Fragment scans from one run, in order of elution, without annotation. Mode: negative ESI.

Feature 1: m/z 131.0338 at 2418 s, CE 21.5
85.0643=10
87.0436=22
98.9378=7
99.9245=21
113.9249=100
131.0340=15

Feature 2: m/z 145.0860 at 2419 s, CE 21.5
99.9245=6
100.9322=70
101.0593=4
101.9324=6
115.9193=100
116.9196=11
116.9274=4

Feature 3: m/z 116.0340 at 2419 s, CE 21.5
70.8858=5
70.8900=4
99.9243=100
100.9245=5

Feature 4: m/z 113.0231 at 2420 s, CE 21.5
68.9942=100

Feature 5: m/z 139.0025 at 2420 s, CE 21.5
95.0124=24
111.0071=100
139.0023=98

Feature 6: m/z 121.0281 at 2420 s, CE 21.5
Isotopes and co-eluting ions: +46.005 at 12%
51.0025=3
55.0468=3
94.0283=6
121.0281=100

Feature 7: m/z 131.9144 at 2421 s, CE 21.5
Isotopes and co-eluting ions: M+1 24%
99.9243=4
100.9321=5
115.9193=100

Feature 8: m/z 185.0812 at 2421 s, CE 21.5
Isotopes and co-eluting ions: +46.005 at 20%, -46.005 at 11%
59.0124=7
99.9244=11
125.0955=17
140.8986=35
141.0910=100
147.8681=7
156.8936=57
167.0703=10
185.0810=66

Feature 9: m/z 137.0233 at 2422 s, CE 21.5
56.9999=13
59.9895=15
71.0951=68
71.0995=36
71.1026=24
93.0331=85
98.1267=18
137.0232=100

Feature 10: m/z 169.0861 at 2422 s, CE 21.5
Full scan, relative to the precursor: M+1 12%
58.0408=3
70.0763=26
71.0487=9
97.0641=5
123.0805=4
125.0593=6
125.0958=100
169.0862=35

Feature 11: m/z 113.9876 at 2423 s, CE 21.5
68.9943=74
69.9976=57
97.9299=100
113.9878=11

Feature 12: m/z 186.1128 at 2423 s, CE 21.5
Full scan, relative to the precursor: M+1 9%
99.9242=4
125.0959=69
142.0930=2
142.8970=6
158.8922=7
186.1127=100

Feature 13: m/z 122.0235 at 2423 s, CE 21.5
63.0721=7
76.8865=7
94.0282=40
122.0236=100

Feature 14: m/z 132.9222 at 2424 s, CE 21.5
100.9321=8
115.9193=100
116.9193=4
132.9221=19

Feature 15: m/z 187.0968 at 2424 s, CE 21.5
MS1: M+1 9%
58.9435=1
72.0818=1
97.0642=1
98.9371=1
99.9246=2
113.9249=3
115.9193=2
116.9277=2
118.1571=1
125.0959=47
126.0995=2
133.8894=1
142.8968=3
143.1068=2
143.8977=4
158.8918=6
159.8926=6
187.0968=100

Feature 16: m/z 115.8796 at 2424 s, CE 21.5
99.9243=100
115.8819=5

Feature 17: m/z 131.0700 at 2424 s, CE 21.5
53.9673=3
79.9021=3
85.0642=11
87.0438=25
89.9106=3
98.9375=5
99.9244=28
101.1157=3
113.9250=100
131.0701=14

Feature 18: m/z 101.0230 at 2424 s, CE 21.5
71.0946=100
71.0994=66
71.1026=57

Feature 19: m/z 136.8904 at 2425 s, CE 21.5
78.9254=2
93.0332=10
93.0444=2
116.8548=2
136.8905=100

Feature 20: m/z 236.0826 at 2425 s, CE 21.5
103.9188=65
145.9295=20
176.0241=80
178.0400=100
187.9644=15
236.0826=26

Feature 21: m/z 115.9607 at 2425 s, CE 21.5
69.6104=24
99.9243=100

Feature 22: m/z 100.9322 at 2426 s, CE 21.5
99.9243=27
100.9013=1
100.9247=20
100.9321=100

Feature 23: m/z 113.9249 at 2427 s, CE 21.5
68.9942=9
69.9976=7
71.0916=3
97.9298=12
113.9249=100

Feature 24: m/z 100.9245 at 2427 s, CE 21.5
99.9243=28
100.8992=1
100.9246=21
100.9321=100
100.9615=1

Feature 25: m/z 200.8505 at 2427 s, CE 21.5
99.9243=100
112.9386=7
156.8937=6

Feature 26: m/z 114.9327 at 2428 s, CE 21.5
68.9941=4
97.9298=9
99.9243=96
114.9327=100

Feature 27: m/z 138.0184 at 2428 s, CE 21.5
94.0282=5
108.0199=9
111.0076=10
138.0185=100

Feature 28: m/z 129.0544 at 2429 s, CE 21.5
53.9855=15
84.9367=20
85.0280=43
99.9241=100
101.0229=24
129.0545=25

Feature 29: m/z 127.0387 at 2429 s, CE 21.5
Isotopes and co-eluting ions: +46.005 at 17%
71.0928=48
71.0977=100
71.1013=71
71.1046=37
83.0488=90
127.0389=79

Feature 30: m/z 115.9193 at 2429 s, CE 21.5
99.9243=12
115.9193=100

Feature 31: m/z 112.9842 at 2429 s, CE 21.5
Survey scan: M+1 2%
68.9942=100
112.9842=9

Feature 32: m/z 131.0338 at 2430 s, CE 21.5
61.0419=3
85.0643=10
87.0437=25
98.9376=5
99.9243=22
113.0235=4
113.9249=100
131.0336=12

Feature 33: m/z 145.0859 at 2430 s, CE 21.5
71.0674=5
99.9243=6
100.9322=84
101.0592=2
101.9323=9
115.9193=100
116.9193=10
116.9272=3

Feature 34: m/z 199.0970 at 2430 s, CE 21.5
88.9810=13
96.9246=56
97.9298=50
99.9242=72
100.0261=14
108.9246=15
110.9418=85
114.0971=17
137.0952=17
152.9152=31
154.8942=41
155.1069=79
155.8918=43
156.8935=45
199.0968=100

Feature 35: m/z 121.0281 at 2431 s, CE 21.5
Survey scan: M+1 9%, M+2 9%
70.9204=17
76.9056=3
94.0284=7
121.0282=100

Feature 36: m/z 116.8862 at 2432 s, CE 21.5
73.0280=8
99.9243=100
100.9244=15
116.8858=7

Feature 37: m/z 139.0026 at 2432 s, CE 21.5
67.0174=20
68.0128=20
71.0947=70
71.0994=43
71.1026=39
111.0073=82
139.0025=100

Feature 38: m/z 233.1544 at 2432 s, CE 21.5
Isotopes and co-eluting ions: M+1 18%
59.0624=1
83.0482=1
159.0655=1
186.9441=1
188.9432=3
233.1542=100

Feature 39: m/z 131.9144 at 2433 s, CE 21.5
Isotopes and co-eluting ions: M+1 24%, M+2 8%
99.9242=5
100.9320=5
115.9193=100

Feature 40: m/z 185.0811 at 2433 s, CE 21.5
69.8875=6
93.8719=6
99.9240=19
116.9270=9
123.0802=7
125.0958=28
140.8986=32
141.0909=100
156.8937=52
185.0811=65

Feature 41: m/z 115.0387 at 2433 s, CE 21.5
68.9942=4
97.9300=10
99.9243=100

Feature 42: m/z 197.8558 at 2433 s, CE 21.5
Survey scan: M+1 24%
53.0162=4
69.0539=45
69.0582=35
97.9298=5
153.0913=4
165.8034=4
197.8558=100

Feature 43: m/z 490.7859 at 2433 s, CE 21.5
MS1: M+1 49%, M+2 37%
71.0914=20
71.0970=100
71.1011=52
71.1043=35
72.9981=22
76.0702=24
77.8850=23
142.9986=28
149.9354=39
191.1932=25
193.9254=77
242.2442=29
298.8653=35
395.0503=26

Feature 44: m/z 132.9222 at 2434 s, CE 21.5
100.9321=9
115.9193=100
116.9196=5
132.9221=20

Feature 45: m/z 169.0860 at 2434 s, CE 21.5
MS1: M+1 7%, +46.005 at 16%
71.0486=8
83.0485=4
97.0644=6
125.0590=7
125.0958=100
169.0862=35

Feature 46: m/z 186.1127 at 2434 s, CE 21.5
63.0599=3
99.9248=3
125.0958=77
142.8966=4
158.8923=7
171.9678=3
186.1126=100

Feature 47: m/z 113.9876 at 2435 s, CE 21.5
68.0158=5
68.9942=85
69.9976=57
70.9854=13
70.9894=10
97.9298=100
113.9877=15

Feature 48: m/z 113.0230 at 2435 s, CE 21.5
68.9942=100

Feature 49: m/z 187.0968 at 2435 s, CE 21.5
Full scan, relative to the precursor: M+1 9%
59.0121=1
85.0556=1
98.9374=1
99.9243=2
113.9253=2
125.0958=50
126.0992=4
142.8973=2
143.0699=2
143.1053=2
143.8975=3
158.8918=4
159.8926=8
160.0574=1
169.0494=1
169.0861=3
187.0968=100

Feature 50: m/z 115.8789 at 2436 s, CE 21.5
99.9243=100
115.8799=6

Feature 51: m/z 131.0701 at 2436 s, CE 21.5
70.9352=8
70.9393=7
85.0643=7
87.0437=64
98.9381=7
99.9244=30
113.0228=6
113.9249=100
131.0702=16

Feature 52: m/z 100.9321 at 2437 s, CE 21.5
99.9243=29
100.8991=1
100.9246=19
100.9320=100
101.0230=1

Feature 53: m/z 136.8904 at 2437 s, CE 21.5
93.0331=11
136.8905=100

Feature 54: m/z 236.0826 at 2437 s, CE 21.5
61.9257=13
91.9297=15
103.9188=56
145.9296=26
174.0096=24
176.0237=74
178.0405=100
190.9283=18
199.8502=26
200.8507=23
204.1215=14
236.0839=24

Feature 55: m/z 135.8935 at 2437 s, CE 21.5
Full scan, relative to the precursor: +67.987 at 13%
93.0328=4
96.8537=3
135.8935=100

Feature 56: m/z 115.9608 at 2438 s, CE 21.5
99.9243=100
115.9625=5

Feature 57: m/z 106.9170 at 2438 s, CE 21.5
54.6905=14
55.8712=11
62.9438=12
65.3335=12
70.2888=83
89.9242=56
106.9170=100

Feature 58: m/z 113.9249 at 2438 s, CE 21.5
68.9943=9
69.9976=8
86.0227=1
97.9298=11
113.9249=100

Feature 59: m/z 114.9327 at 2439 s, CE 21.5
68.9941=4
71.0904=3
71.0944=2
97.9299=9
99.9243=84
114.9327=100

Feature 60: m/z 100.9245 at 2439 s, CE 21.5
99.9243=31
100.8983=1
100.9247=23
100.9321=100
100.9622=1

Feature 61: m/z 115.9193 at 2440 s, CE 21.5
70.8298=1
99.9243=11
115.9193=100

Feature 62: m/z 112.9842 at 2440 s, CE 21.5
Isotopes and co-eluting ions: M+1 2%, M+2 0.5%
68.9942=100
112.9842=10

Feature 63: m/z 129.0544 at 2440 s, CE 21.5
56.9731=26
84.9371=33
84.9836=34
85.0280=94
99.9242=100
101.0232=48
129.0545=30

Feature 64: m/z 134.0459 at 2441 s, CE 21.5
69.9165=12
90.9323=2
101.9322=5
115.9191=2
116.9195=100
117.9172=15
117.9246=2
134.0459=16

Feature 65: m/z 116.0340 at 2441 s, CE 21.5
70.1310=16
99.9243=100
100.9245=5

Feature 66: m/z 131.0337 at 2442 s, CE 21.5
85.0644=12
87.0437=29
98.9376=9
99.9243=27
113.0229=5
113.9249=100
131.0335=9

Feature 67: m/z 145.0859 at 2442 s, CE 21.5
83.0484=2
99.9243=5
100.9322=78
101.0593=2
101.9324=9
115.9193=100
116.9194=9
116.9272=5

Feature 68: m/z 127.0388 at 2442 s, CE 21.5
81.0331=25
83.0487=100
127.0390=56

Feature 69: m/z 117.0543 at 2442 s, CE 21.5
71.0951=5
73.0279=5
99.9243=100
100.9244=19

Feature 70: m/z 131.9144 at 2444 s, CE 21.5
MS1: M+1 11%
70.9204=3
99.9243=6
100.9321=5
115.9193=100

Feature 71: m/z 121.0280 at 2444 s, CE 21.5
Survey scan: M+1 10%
50.0379=4
53.9193=3
76.0765=3
94.0284=7
121.0282=100

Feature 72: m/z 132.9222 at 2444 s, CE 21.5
100.9321=9
115.9193=100
116.9198=4
132.9222=19

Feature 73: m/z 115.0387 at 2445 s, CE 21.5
68.9942=3
97.9298=9
99.9243=100

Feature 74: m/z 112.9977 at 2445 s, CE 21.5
68.9942=100

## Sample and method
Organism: Solanum lycopersicum
Acquired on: Thermo Q Exactive Plus Orbitrap
Study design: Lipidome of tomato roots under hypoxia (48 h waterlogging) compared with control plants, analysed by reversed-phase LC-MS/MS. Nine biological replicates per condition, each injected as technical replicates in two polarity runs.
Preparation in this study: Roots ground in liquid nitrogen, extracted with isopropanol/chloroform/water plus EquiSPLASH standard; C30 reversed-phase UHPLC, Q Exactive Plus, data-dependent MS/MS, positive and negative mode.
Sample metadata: method: C30 reversed phase, negative mode; treatment: control (no waterlogging); strain: Moneymaker; material: roots; extract: isopropanol/chloroform/methanol lipid extraction
Dataset: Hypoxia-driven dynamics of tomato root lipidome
